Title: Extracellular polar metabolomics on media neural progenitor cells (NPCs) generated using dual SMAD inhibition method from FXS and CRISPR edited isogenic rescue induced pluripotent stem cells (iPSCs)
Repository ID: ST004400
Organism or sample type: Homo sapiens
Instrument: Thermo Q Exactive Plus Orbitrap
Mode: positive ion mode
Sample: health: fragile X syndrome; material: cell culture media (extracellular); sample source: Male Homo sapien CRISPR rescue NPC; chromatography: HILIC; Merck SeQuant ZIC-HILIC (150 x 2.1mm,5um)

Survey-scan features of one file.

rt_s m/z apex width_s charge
313 115.123 4.9e5 65 -
313 158.129 2.7e5 47 -
313 146.165 2.1e5 43 -
313 120.102 2.0e5 18 -
313 241.154 1.9e5 38 -
313 129.139 1.7e5 43 -
313 284.196 1.6e5 41 -
313 220.108 1.3e5 55 -
313 281.116 1.3e5 20 -
313 265.111 1.2e5 14 -
313 149.128 9.8e4 26 -
315 100.112 5.2e5 97 -
315 253.085 4.6e5 18 -
315 255.046 2.5e5 30 -
315 208.097 1.7e5 102 -
315 252.144 1.4e5 28 -
315 143.039 1.2e5 71 -
315 194.081 1.1e5 74 -
315 156.077 1.1e5 21 -
315 244.117 7.5e4 9 -
316 173.128 4.1e5 14 -
316 154.086 3.8e5 142 -
316 183.113 3.7e5 107 -
316 126.066 1.9e5 14 -
316 177.095 1.8e5 13 -
316 144.113 1.8e5 47 -
316 97.992 1.6e5 87 -
316 326.192 1.1e5 7 -
316 296.098 1.0e5 24 -
316 200.111 8.9e4 16 -
316 112.095 8.1e4 17 -
318 221.092 4.8e5 13 -
318 203.175 2.8e5 38 -
318 210.079 2.3e5 7 -
318 167.118 1.8e5 91 -
318 136.067 1.8e5 18 -
318 198.123 1.7e5 36 -
318 222.076 1.5e5 100 -
318 224.091 1.5e5 20 -
318 195.076 1.2e5 51 -
318 119.118 1.1e5 30 -
318 206.129 1.0e5 13 -
318 220.133 9.8e4 9 -
319 283.069 3.4e5 6 -
319 197.128 3.0e5 48 -
319 222.116 2.9e5 10 -
319 472.176 2.5e5 7 -
319 128.118 1.9e5 50 -
319 170.129 1.5e5 128 -
319 208.108 1.5e5 85 -
319 236.124 1.4e5 6 -
319 209.128 1.3e5 124 -
319 228.123 1.2e5 20 -
319 313.175 1.2e5 17 -
319 164.056 1.2e5 11 -
319 192.088 1.2e5 26 -
321 108.045 4.6e5 105 -
321 223.107 4.5e5 35 -
321 130.123 4.1e5 121 -
321 152.118 3.9e5 37 -
321 361.183 3.7e5 7 -
321 210.123 3.7e5 21 -
321 165.102 3.6e5 128 -
321 230.150 3.5e5 17 -
321 211.107 3.5e5 104 -
321 231.134 3.1e5 98 -
321 164.118 3.1e5 8 -
321 75.100 2.8e5 74 -
321 161.071 2.7e5 38 -
321 252.048 2.7e5 14 -
321 192.113 2.6e5 34 -
321 149.107 2.4e5 9 -
321 135.092 2.3e5 26 -
321 133.099 2.2e5 11 -
321 203.081 1.9e5 21 -
321 243.134 1.9e5 18 -
321 227.139 1.8e5 30 -
321 180.113 1.7e5 88 -
321 158.117 1.4e5 41 -
321 247.107 1.3e5 31 -
321 193.154 1.2e5 18 -
321 168.149 1.1e5 27 -
321 383.217 8.2e4 14 -
322 142.050 3.3e5 37 -
322 132.096 3.0e5 9 -
322 382.211 1.7e5 6 -
322 372.318 1.6e5 9 -
323 175.086 2.7e5 21 -
323 315.017 2.5e5 7 -
323 215.139 2.2e5 80 -
325 140.070 4.7e5 21 -
325 235.074 3.8e5 10 -
325 157.133 3.5e5 8 -
325 451.197 3.4e5 7 -
325 136.076 2.1e5 61 -
325 111.044 1.9e5 14 -
328 76.076 5.3e5 7 -
328 739.281 4.7e5 13 -
328 263.084 3.6e5 6 -
335 237.318 4.8e5 15 -
